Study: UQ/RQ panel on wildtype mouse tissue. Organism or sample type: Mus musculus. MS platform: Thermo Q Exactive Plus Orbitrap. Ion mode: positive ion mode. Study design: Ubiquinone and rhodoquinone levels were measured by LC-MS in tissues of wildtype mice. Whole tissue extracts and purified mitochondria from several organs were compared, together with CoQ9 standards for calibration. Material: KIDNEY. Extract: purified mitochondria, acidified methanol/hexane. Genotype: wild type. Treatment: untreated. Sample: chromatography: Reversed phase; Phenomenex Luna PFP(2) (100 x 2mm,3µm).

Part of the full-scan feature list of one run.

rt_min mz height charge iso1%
4.88 873.699 4.5e4 - -
4.88 889.680 4.5e4 - -
4.88 904.761 4.4e4 - -
4.88 916.725 3.9e4 - -
4.88 805.555 3.9e4 - -
4.88 914.734 3.9e4 - -
4.88 954.771 3.7e4 - -
4.88 771.577 3.5e4 - -
4.88 687.387 3.5e4 - -
4.89 628.498 6.6e4 - -
4.89 672.625 6.5e4 - -
4.89 927.744 4.8e4 - -
4.89 849.741 4.2e4 - -
4.89 761.471 3.8e4 - -
4.90 738.631 1.5e5 1 59
4.90 743.575 8.0e4 - -
4.90 744.567 6.9e4 1 45
4.90 705.653 5.9e4 - -
4.90 659.491 5.7e4 - -
4.90 684.666 5.0e4 - -
4.90 717.552 4.9e4 - -
4.90 810.523 4.4e4 - -
4.90 730.659 4.3e4 1 56
4.90 660.492 4.0e4 - -
4.91 770.591 1.3e5 1 30
4.91 792.687 8.5e4 - -
4.91 686.404 8.2e4 - -
4.91 712.612 7.9e4 - -
4.91 710.507 6.8e4 - -
4.91 920.688 5.1e4 - -
4.91 818.709 4.6e4 - -
4.91 785.557 4.3e4 - -
4.92 925.648 1.5e5 - -
4.92 796.637 9.1e4 - -
4.92 756.597 5.8e4 - -
4.92 713.625 4.7e4 - -
4.92 762.703 3.8e4 - -
4.93 642.618 1.6e5 1 51
4.93 677.564 6.7e4 - -
4.93 892.638 5.0e4 - -
4.93 778.550 4.5e4 - -
4.94 870.663 1.0e5 1 69
4.94 699.601 5.2e4 - -
4.94 703.546 4.5e4 - -
4.94 682.617 3.8e4 1 62
4.95 842.669 1.5e5 - -
4.95 797.613 1.2e5 - -
4.95 604.519 8.9e4 - -
4.95 936.756 6.6e4 1 76
4.95 858.712 6.6e4 1 62
4.95 915.715 6.5e4 - -
4.95 888.684 6.4e4 - -
4.95 899.736 5.0e4 - -
4.95 796.538 4.7e4 - -
4.95 829.553 4.6e4 - -
4.95 696.658 4.6e4 - -
4.95 896.739 4.5e4 - -
4.95 960.744 4.3e4 - -
4.95 716.537 4.3e4 - -
4.95 746.551 3.9e4 - -
4.95 933.697 3.9e4 - -
4.95 729.558 3.7e4 - -
4.95 625.396 3.6e4 - -
4.95 777.554 3.6e4 - -
4.96 638.662 1.6e5 1 50
4.96 652.640 8.6e4 - -
4.96 910.739 7.7e4 - -
4.96 882.724 5.8e4 - -
4.96 962.781 4.8e4 - -
4.96 908.737 4.5e4 - -
4.96 831.704 4.4e4 - -
4.96 861.495 4.0e4 - -
4.96 672.511 3.8e4 - -
4.96 687.626 3.6e4 1 55
4.97 609.600 1.7e5 - -
4.97 654.646 1.4e5 1 44
4.97 828.530 8.7e4 - -
4.97 686.641 6.0e4 - -
4.97 727.511 4.4e4 - -
4.97 946.747 3.9e4 1 71
4.97 924.765 3.7e4 - -
4.98 897.723 4.7e4 - -
4.98 605.524 4.1e4 - -
4.99 942.758 4.2e4 - -
4.99 621.606 3.9e4 - -
5.00 913.712 1.0e5 - -
5.00 718.663 5.3e4 1 63
5.00 864.269 5.3e4 - -
5.00 785.683 4.5e4 - -
5.00 921.736 4.1e4 - -
5.01 830.688 7.7e4 - -
5.01 834.732 7.6e4 - -
5.01 705.608 7.4e4 - -
5.01 752.644 6.9e4 1 53
5.01 943.760 6.8e4 - -
5.01 804.696 6.1e4 1 60
5.01 927.753 5.3e4 - -
5.01 757.586 5.1e4 - -
5.01 779.567 4.8e4 - -
5.01 945.754 3.7e4 - -
